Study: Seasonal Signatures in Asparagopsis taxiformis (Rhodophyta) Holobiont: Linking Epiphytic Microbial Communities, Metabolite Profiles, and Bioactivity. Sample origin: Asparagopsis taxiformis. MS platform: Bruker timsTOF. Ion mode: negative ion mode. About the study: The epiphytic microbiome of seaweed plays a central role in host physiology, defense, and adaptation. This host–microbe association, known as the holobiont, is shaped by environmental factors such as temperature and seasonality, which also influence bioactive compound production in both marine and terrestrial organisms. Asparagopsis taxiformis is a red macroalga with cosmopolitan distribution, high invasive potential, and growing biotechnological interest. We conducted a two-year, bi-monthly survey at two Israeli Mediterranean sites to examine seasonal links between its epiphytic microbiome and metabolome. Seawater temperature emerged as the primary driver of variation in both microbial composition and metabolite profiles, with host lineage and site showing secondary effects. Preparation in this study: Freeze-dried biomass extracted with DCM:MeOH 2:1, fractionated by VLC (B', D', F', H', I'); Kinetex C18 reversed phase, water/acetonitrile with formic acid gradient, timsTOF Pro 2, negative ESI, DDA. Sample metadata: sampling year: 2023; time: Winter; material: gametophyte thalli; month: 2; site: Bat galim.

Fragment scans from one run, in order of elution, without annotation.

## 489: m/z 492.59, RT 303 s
252.90 | 100% / 250.83 | 75% / 126.91 | 72%

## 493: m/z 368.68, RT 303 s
292.77 | 7% / 160.84 | 79% / 158.85 | 100% / 126.91 | 17%

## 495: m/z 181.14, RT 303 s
180.84 | 100%

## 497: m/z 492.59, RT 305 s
330.74 | 100% / 181.05 | 80%

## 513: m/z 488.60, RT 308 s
184.82 | 100%

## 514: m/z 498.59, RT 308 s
308.82 | 30% / 182.83 | 35% / 126.91 | 100%

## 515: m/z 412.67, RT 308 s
332.04 | 100%

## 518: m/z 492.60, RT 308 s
332.76 | 78% / 286.82 | 86% / 228.84 | 76% / 182.82 | 100%

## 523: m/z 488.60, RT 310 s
250.90 | 89% / 180.83 | 74% / 172.85 | 100%

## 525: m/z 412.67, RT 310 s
333.83 | 89% / 158.84 | 100%

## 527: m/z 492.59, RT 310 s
410.67 | 68% / 184.82 | 86% / 182.82 | 75% / 180.83 | 100% / 126.90 | 96%

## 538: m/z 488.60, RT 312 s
182.82 | 100%

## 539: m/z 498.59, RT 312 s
394.86 | 51% / 184.82 | 53% / 126.91 | 100%

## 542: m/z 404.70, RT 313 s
126.90 | 100%

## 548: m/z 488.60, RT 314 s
328.75 | 100% / 180.83 | 67%

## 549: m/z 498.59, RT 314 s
238.41 | 100% / 126.90 | 99%

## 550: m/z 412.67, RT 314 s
206.00 | 100%

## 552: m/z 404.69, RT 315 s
182.29 | 100%

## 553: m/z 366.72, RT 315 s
158.85 | 100% / 126.91 | 56%

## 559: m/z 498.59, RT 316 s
126.90 | 100% / 114.98 | 65%

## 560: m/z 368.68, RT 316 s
292.76 | 6% / 160.84 | 69% / 158.85 | 100% / 126.91 | 11%

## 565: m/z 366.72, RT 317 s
158.84 | 100% / 126.91 | 37%

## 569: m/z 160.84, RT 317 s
160.84 | 100%

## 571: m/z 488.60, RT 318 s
172.84 | 100%

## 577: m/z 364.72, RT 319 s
166.04 | 100%

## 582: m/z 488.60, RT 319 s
330.75 | 100%

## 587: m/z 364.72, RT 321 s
166.03 | 100%

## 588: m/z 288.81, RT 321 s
188.94 | 100%

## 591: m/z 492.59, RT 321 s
492.60 | 44% / 332.76 | 60% / 332.74 | 50% / 252.90 | 100% / 250.90 | 74%
250.75 | 64% / 182.83 | 60% / 180.83 | 42% / 160.84 | 40%

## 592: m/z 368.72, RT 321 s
160.84 | 59% / 158.85 | 100% / 126.90 | 21%
